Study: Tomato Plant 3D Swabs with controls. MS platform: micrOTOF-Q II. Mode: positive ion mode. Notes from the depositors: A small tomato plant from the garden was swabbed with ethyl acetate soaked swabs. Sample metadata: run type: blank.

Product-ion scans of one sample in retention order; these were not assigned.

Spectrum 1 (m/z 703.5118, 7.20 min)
[703.5138,100]; [591.3859,27]; [592.3876,10]; [479.2586,9]; [480.2648,2]; [367.1375,2]; [593.3926,1]; [434.2879,1]; [461.2505,1]; [304.1555,1]; [286.1476,1]

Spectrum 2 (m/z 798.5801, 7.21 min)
[798.5815,100]; [686.4540,35]; [687.4606,26]; [574.3318,26]; [575.3372,9]; [688.4662,6]; [462.2072,6]; [556.3150,5]; [444.2011,5]; [612.3791,5]; [463.2160,5]; [500.2685,3]; [518.2717,3]; [576.3278,3]; [388.1418,3]; [630.3858,3]; [445.2035,3]; [632.3816,2]; [689.4833,2]; [464.1967,2]; [547.3033,2]; [554.4550,2]; [557.3130,2]; [335.2099,2]; [742.5155,2]; [795.5565,1]

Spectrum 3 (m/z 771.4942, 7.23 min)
[703.5154,100]; [704.5129,65]; [591.3880,32]; [592.3882,16]; [705.5193,15]; [479.2659,7]; [400.2768,7]; [461.2457,6]; [486.2807,5]; [485.2955,5]

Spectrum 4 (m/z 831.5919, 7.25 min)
[150.1281,100]; [831.6001,90]; [719.4721,29]; [607.3484,18]; [151.1302,16]; [720.4764,15]; [703.5165,9]; [477.2152,8]; [592.3901,7]; [135.1076,6]; [495.2144,5]; [701.4373,5]; [391.2889,4]

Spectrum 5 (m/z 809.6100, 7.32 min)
[150.1287,100]; [809.6133,30]; [527.3563,6]

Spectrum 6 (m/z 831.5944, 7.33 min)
[831.5966,100]; [719.4700,32]; [150.1290,13]; [589.3269,11]; [607.3506,9]; [608.3497,9]; [720.4709,9]; [495.2309,8]; [477.2169,6]; [496.2136,5]; [701.4664,5]; [590.3422,4]; [164.1453,4]; [165.1398,4]; [702.4596,3]; [829.6166,3]; [383.0879,2]; [365.0898,2]; [537.2526,2]; [775.8344,2]; [703.4716,2]; [310.2661,2]; [754.8491,2]; [169.0703,2]; [135.1055,2]; [479.2162,1]; [721.4894,1]; [478.2305,1]; [827.5372,1]

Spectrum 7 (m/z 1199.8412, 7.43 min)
[537.3951,100]; [685.4357,40]; [538.3967,32]; [686.4376,17]; [539.3951,7]; [687.4391,4]

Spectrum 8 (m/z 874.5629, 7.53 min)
[212.1197,100]; [213.1241,26]; [215.1233,7]; [872.6179,7]; [843.5987,6]; [761.5036,5]; [844.5939,5]; [649.3763,4]; [872.2084,4]

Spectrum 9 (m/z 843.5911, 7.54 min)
[843.5958,100]; [841.6403,13]; [841.1624,6]; [497.8992,4]; [302.2115,4]; [178.1630,4]; [629.8802,4]; [803.3445,4]; [150.1249,4]; [607.3743,4]; [840.2268,3]

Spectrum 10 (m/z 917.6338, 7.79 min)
[917.6349,100]; [745.4879,38]; [857.6092,31]; [858.6227,24]; [746.5010,20]; [805.5112,20]; [287.0916,20]; [633.3549,18]; [915.6631,17]; [802.5481,16]; [914.6667,14]; [803.5475,13]; [333.0918,12]; [351.1113,12]; [453.9260,12]; [305.0993,12]; [634.3639,12]; [807.4982,10]; [690.4286,9]; [801.5376,9]; [615.3434,9]; [859.6340,9]; [261.1013,9]; [247.0937,9]; [288.0996,9]; [806.5124,8]; [813.6954,8]; [271.0974,8]; [693.4000,7]; [747.5044,7]; [183.1006,7]; [789.9855,7]; [799.7543,6]; [559.3012,6]; [578.2858,6]; [521.2451,6]

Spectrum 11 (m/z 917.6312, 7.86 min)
[917.6332,100]; [857.6113,60]; [858.6099,41]; [745.4866,38]; [351.1064,35]; [633.3661,24]; [914.6699,24]; [259.0886,22]; [789.9889,22]; [915.6794,21]; [802.5538,21]; [634.3629,19]; [261.1151,19]; [747.4935,18]; [305.1040,17]; [241.0892,16]; [677.9730,14]; [521.2280,14]; [859.6125,12]; [635.3759,12]; [315.0892,11]; [523.2343,11]; [489.3218,11]; [503.2133,11]; [287.0891,11]; [269.0859,10]; [801.5650,10]; [746.4938,10]; [522.2432,9]; [806.4989,9]; [404.2838,9]; [803.5568,9]; [147.0755,8]; [573.3438,8]; [459.2655,8]; [446.2581,8]

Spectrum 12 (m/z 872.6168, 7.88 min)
[872.6144,100]; [873.1155,78]; [871.6615,2]; [872.3848,2]; [872.0661,2]

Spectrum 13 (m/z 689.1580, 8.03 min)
[689.1561,100]; [360.0343,5]; [359.0294,4]; [167.0600,4]; [285.0083,4]; [299.0664,4]; [362.0177,4]; [685.4311,4]; [301.0603,3]; [686.4410,3]; [672.0903,3]; [357.0733,3]; [430.0839,3]; [283.0442,3]; [629.3610,3]; [225.0408,3]; [303.0656,3]; [330.8324,3]; [341.0228,2]; [400.9918,2]; [226.0522,2]; [342.0142,2]; [266.9935,2]; [361.0334,2]; [432.0925,2]; [632.0557,2]; [300.0801,2]; [343.0207,2]; [431.0989,2]; [356.0716,2]; [344.0005,2]

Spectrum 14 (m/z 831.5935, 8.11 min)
[831.5959,100]; [719.4739,26]; [495.2197,14]; [607.3495,13]; [608.3476,11]; [720.4741,10]; [663.4001,6]; [533.2769,6]; [589.3239,5]; [829.6379,5]; [590.3598,4]; [775.5547,4]; [477.2185,3]; [676.0087,3]; [150.1269,3]; [421.1476,3]; [478.2190,3]; [609.3471,3]; [662.4601,2]; [721.4973,2]

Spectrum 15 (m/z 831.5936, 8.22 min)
[831.5959,100]; [719.4652,29]; [607.3461,16]; [720.4676,13]; [477.2095,5]; [608.3505,5]; [495.2167,4]; [150.1296,3]; [721.4694,3]; [533.2738,3]; [267.0889,3]; [589.3264,3]; [661.4928,3]; [663.4036,2]; [496.2108,2]; [645.4013,2]; [829.0172,2]; [741.7711,2]; [609.3420,2]; [773.5585,2]; [722.4924,2]; [552.2715,2]; [391.2800,2]; [138.0724,2]; [551.2730,1]; [285.0914,1]; [646.3646,1]; [775.5277,1]

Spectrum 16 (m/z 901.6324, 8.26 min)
[901.6387,100]; [831.5938,36]; [832.6009,24]; [833.6027,14]; [899.6601,5]; [836.5820,4]; [422.8861,4]; [834.6176,4]; [898.8470,3]; [430.9371,2]

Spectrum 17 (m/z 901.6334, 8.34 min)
[901.6358,100]; [831.5945,25]; [832.5984,16]; [899.6548,5]; [833.6042,5]; [877.0743,4]; [204.2059,3]

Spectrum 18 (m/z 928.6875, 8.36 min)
[928.6865,100]; [871.6235,76]; [868.6591,61]; [305.1001,57]; [756.5386,53]; [323.1152,36]; [277.1079,29]; [644.4083,27]; [872.6392,26]; [259.1037,25]; [587.3473,25]; [926.6581,24]; [759.5078,23]; [287.0919,23]; [288.1477,23]; [532.2843,22]; [647.3784,22]; [816.5544,21]; [819.5184,21]; [261.1223,20]; [869.6593,20]; [755.5198,20]; [645.4135,19]; [316.1383,19]; [362.1676,19]; [363.1081,19]; [324.1154,18]; [475.2388,16]; [812.5807,14]; [270.1514,14]; [820.5186,14]; [757.5343,13]; [214.1038,13]; [401.2274,13]; [513.4396,12]; [817.5633,12]

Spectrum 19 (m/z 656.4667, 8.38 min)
[656.4624,100]; [649.0815,10]; [516.3256,5]

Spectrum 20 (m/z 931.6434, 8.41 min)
[931.6531,100]; [323.1172,77]; [871.6318,64]; [305.1066,44]; [928.6840,31]; [929.6905,25]; [277.1147,24]; [872.6394,24]; [587.3508,23]; [699.4900,22]; [287.0928,18]; [324.1123,15]; [811.6205,15]; [644.4118,14]; [759.5114,13]; [259.1006,13]; [475.2294,13]; [700.4896,12]; [362.1600,11]; [270.1548,10]; [873.6438,10]; [820.5510,9]; [868.6683,9]; [241.0981,8]; [756.5360,8]; [215.1152,8]; [819.5251,8]; [647.3767,8]; [816.5546,8]; [213.0862,7]; [533.2831,7]; [645.4199,7]; [306.1096,7]; [588.3678,7]; [249.1158,6]; [760.5004,6]

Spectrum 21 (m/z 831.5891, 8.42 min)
[831.5896,100]; [607.3354,31]; [719.4698,27]; [720.4727,20]; [645.3954,12]; [608.3394,11]; [663.3901,7]; [267.0811,6]; [335.2263,6]; [495.2139,6]; [533.2717,5]; [589.3305,5]; [721.4871,5]; [221.0884,5]; [341.1525,4]; [421.1764,4]; [658.4496,4]; [549.3573,4]; [664.4248,4]; [534.2826,3]; [717.4989,3]

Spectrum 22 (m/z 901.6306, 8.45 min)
[901.6404,100]; [831.5930,35]; [832.5977,18]; [833.6038,10]; [834.6039,7]; [835.6124,6]; [301.2278,6]; [899.6106,6]; [899.0877,4]; [837.6091,4]

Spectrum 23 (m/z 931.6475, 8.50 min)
[323.1092,100]; [931.6396,96]; [929.6769,51]; [928.6851,45]; [305.0988,44]; [871.6170,36]; [277.1087,32]; [699.4803,28]; [287.0863,22]; [816.5449,21]; [756.5267,20]; [259.1031,19]; [872.6135,18]; [811.6058,18]; [644.4048,18]; [587.3478,16]; [759.4944,16]; [588.3510,15]; [819.5135,14]; [400.2271,12]; [270.1537,12]; [645.4037,12]; [532.2938,11]; [185.0931,10]; [316.1508,10]; [362.1680,10]; [249.1088,10]; [577.2581,10]; [813.6230,10]; [269.0860,9]; [380.1737,9]; [704.4174,9]; [535.2472,9]; [647.3706,9]; [673.4879,9]; [119.0543,9]

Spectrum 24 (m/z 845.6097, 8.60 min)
[845.6078,100]; [733.4872,25]; [734.5037,24]; [621.3640,16]; [842.6432,16]; [561.3403,13]; [843.6445,13]; [449.2148,11]; [604.4509,11]; [618.3932,11]; [673.4578,9]; [785.5848,9]; [735.5051,7]; [730.5266,7]; [279.0871,6]; [521.3094,6]; [491.2237,6]; [622.3722,6]; [841.6360,5]; [603.3535,5]; [492.3254,5]; [786.5967,5]; [235.0942,4]; [506.2541,4]; [605.4449,4]; [493.3142,4]; [520.3143,4]; [674.4458,4]; [379.0927,4]; [509.2320,4]; [431.2109,3]; [510.2491,3]; [760.0934,3]; [619.4023,3]; [251.0945,3]; [581.3540,3]

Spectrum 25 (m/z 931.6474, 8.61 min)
[931.6522,100]; [323.1148,77]; [928.6847,75]; [929.6886,65]; [259.0989,51]; [871.6341,37]; [868.6578,30]; [872.6248,27]; [277.1102,27]; [305.1011,26]; [644.4075,25]; [699.4801,24]; [756.5372,23]; [869.6773,18]; [287.0936,18]; [324.1209,17]; [587.3475,16]; [362.1565,15]; [306.1068,14]; [645.4066,14]; [759.5092,13]; [870.6703,13]; [816.5504,12]; [241.0895,12]; [231.1057,11]; [316.1612,11]; [819.5338,11]; [260.1017,11]; [927.6711,10]; [757.5452,10]; [298.1466,10]; [535.2469,9]; [269.0823,9]; [811.5931,8]; [226.9631,8]; [295.1231,8]

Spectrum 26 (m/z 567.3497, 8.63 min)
[567.3484,100]; [565.4293,36]; [226.9542,33]; [158.9672,12]; [298.9073,5]; [450.8479,4]; [397.2477,2]

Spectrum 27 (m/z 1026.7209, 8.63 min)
[1026.7173,100]; [682.4257,66]; [966.7004,49]; [326.1741,47]; [418.1849,38]; [967.7051,34]; [400.1765,34]; [854.5594,33]; [794.5536,31]; [742.4379,30]; [372.1764,30]; [906.6773,28]; [308.1654,25]; [354.1767,22]; [570.3034,22]; [968.7264,22]; [683.4207,21]; [226.9500,21]; [309.1615,18]; [373.1833,16]; [382.1632,15]; [336.1624,15]; [855.5778,14]; [298.1800,13]; [571.2999,13]; [390.1815,13]; [356.1762,12]; [344.1878,12]; [796.5660,12]; [915.5949,12]; [355.1745,11]; [743.4658,11]; [599.3509,10]; [200.9480,10]; [232.1265,10]; [158.9644,9]

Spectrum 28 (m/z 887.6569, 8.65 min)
[887.6530,100]; [775.5294,33]; [663.4067,27]; [776.5322,15]; [551.2723,9]; [533.2657,6]; [831.5792,5]; [645.3931,5]; [439.1530,5]; [664.4076,4]; [477.2123,4]; [421.1429,3]; [665.4238,3]; [552.2816,3]; [885.6425,3]; [861.7712,3]; [777.5376,3]; [495.2114,2]; [884.0759,2]; [589.3327,2]; [226.9543,2]

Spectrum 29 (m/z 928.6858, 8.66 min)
[928.6796,100]; [323.1104,60]; [305.1036,54]; [926.6586,51]; [756.5335,49]; [868.6580,46]; [259.0977,45]; [871.6396,34]; [287.0951,33]; [644.4061,27]; [816.5588,23]; [819.5054,22]; [475.2178,22]; [241.0958,21]; [759.4923,21]; [270.1444,19]; [647.3793,18]; [686.4227,18]; [587.3419,18]; [867.6489,17]; [282.0914,16]; [757.5395,16]; [334.1584,16]; [532.2695,16]; [648.4050,16]; [811.5872,15]; [362.1532,15]; [333.1635,15]; [317.1526,14]; [866.6632,14]; [276.1585,14]; [277.1068,14]; [869.6511,14]; [316.1517,13]; [530.2562,13]; [820.5333,13]

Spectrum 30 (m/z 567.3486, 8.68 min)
[567.3510,100]; [565.4256,48]; [390.8438,3]

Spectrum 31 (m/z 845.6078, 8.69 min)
[845.6118,100]; [733.4804,33]; [842.6358,26]; [734.5011,19]; [730.5232,17]; [621.3497,16]; [807.9962,15]; [843.6364,12]; [449.2143,11]; [735.5144,11]; [319.0857,10]; [605.4487,10]; [622.3530,10]; [673.4668,10]; [561.3358,9]; [604.4520,9]; [619.3997,9]; [785.5849,9]; [786.5947,9]; [279.0837,8]; [380.2108,8]; [521.3257,8]; [618.3940,8]; [361.2251,8]; [492.3285,8]; [250.0685,6]; [706.3519,6]; [280.0920,6]; [276.1586,5]; [607.4309,5]; [491.2189,5]; [623.3992,5]; [379.1228,5]; [633.4321,5]; [493.3216,4]; [622.7233,4]

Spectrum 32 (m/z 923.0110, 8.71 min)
[923.0107,100]; [789.9864,66]; [677.9789,57]; [565.9667,24]; [453.9470,18]; [790.9985,18]; [321.9276,15]; [247.9347,13]; [319.9288,13]; [566.9393,10]; [342.9175,9]; [433.9395,8]; [339.9371,8]; [411.9474,8]; [451.9509,8]; [238.9650,8]; [678.9716,7]; [341.9371,7]; [431.9417,6]; [675.9974,6]; [454.9382,6]; [658.9747,6]; [256.9730,6]; [627.9980,6]; [545.9475,6]; [563.9731,6]; [655.9775,6]; [715.4108,6]; [250.9149,5]; [259.9355,5]; [575.4420,5]; [543.9615,5]; [299.9258,5]; [808.0029,5]; [523.9748,4]; [249.9372,4]

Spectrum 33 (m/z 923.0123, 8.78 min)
[923.0123,100]; [789.9885,96]; [677.9773,68]; [565.9622,29]; [321.9321,18]; [453.9517,16]; [790.9863,16]; [678.9617,16]; [545.9533,13]; [319.9338,11]; [657.9703,10]; [250.9113,10]; [433.9418,10]; [451.9465,10]; [543.9629,8]; [566.9435,8]; [411.9403,8]; [454.9378,8]; [339.9402,7]; [247.9322,7]; [769.9854,6]; [431.9454,6]; [341.9325,6]; [342.9239,6]; [655.9768,6]; [675.9717,6]; [563.9677,5]; [807.9937,5]; [473.9514,5]; [523.9537,5]; [413.9318,5]; [361.9486,4]; [679.9805,4]; [236.9660,4]; [256.9595,4]

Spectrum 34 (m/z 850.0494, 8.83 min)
[808.0036,100]; [675.9780,18]; [635.9742,12]; [809.0172,11]; [563.9781,10]; [754.1290,9]; [431.9330,8]; [646.6932,8]; [649.6306,8]; [471.9557,7]; [626.2101,6]; [544.9703,5]; [694.0149,5]

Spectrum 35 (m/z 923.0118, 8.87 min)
[923.0130,100]; [789.9880,96]; [677.9727,84]; [565.9631,34]; [321.9275,27]; [678.9719,20]; [453.9508,18]; [657.9677,17]; [319.9311,15]; [566.9479,13]; [433.9464,13]; [545.9540,12]; [247.9339,11]; [790.9892,11]; [250.9188,11]; [341.9339,10]; [431.9438,10]; [339.9364,9]; [342.9277,9]; [675.9803,8]; [454.9340,8]; [411.9422,7]; [655.9616,7]; [248.9192,7]; [299.9279,6]; [543.9557,6]; [246.9328,6]; [563.9667,6]; [808.0084,5]; [259.9359,5]; [769.9954,4]; [791.9878,4]; [432.9352,4]; [232.9182,4]; [451.9468,4]; [666.0284,4]

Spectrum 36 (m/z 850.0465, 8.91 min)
[807.9979,100]; [808.9971,32]; [655.9601,20]; [675.9764,13]; [825.8121,9]; [546.9572,8]; [783.8957,8]; [175.9855,7]; [563.9541,7]; [677.9722,7]; [695.0012,6]; [431.9507,5]; [676.9590,5]; [695.9944,5]; [543.9609,5]

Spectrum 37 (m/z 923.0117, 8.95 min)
[923.0107,100]; [789.9880,81]; [677.9768,63]; [565.9612,36]; [321.9299,23]; [453.9487,22]; [319.9340,15]; [678.9705,13]; [790.9908,13]; [545.9515,11]; [657.9722,11]; [433.9442,11]; [563.9627,10]; [675.9732,10]; [339.9455,9]; [341.9331,8]; [454.9473,7]; [523.9539,7]; [543.9551,7]; [411.9458,6]; [769.9900,6]; [431.9449,6]; [808.0100,6]; [451.9451,5]; [250.9147,5]; [254.9633,5]; [566.9572,5]; [791.9985,4]; [249.9362,4]; [413.9337,4]; [658.9647,4]; [432.9410,3]; [320.9230,3]; [247.9294,3]

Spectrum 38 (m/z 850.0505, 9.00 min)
[808.0035,100]; [809.0164,26]; [675.9709,16]; [563.9575,14]; [655.9728,13]; [431.9363,9]; [391.9337,8]; [543.9501,7]; [695.9508,7]; [544.9516,7]; [359.9479,6]; [646.8979,6]; [583.9460,5]; [439.9922,5]; [319.9296,4]

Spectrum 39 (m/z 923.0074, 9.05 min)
[923.0110,100]; [789.9904,96]; [677.9751,69]; [565.9578,38]; [545.9553,18]; [453.9495,18]; [321.9326,17]; [433.9396,16]; [319.9333,13]; [657.9660,12]; [451.9501,11]; [790.9960,11]; [678.9725,10]; [563.9645,10]; [543.9587,9]; [655.9727,9]; [250.9161,9]; [341.9373,8]; [339.9473,7]; [566.9518,7]; [454.9398,6]; [807.9909,6]; [431.9456,5]; [247.9334,5]; [299.9274,5]; [411.9331,5]; [361.9400,4]; [769.9835,4]; [675.9797,4]

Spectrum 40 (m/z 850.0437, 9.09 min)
[807.9968,100]; [808.9969,19]; [675.9775,16]; [442.0125,10]; [656.9664,8]; [431.9543,7]; [693.9875,7]; [583.9630,7]; [523.9775,7]; [452.9482,6]; [563.9677,6]; [683.1651,6]; [635.9655,4]
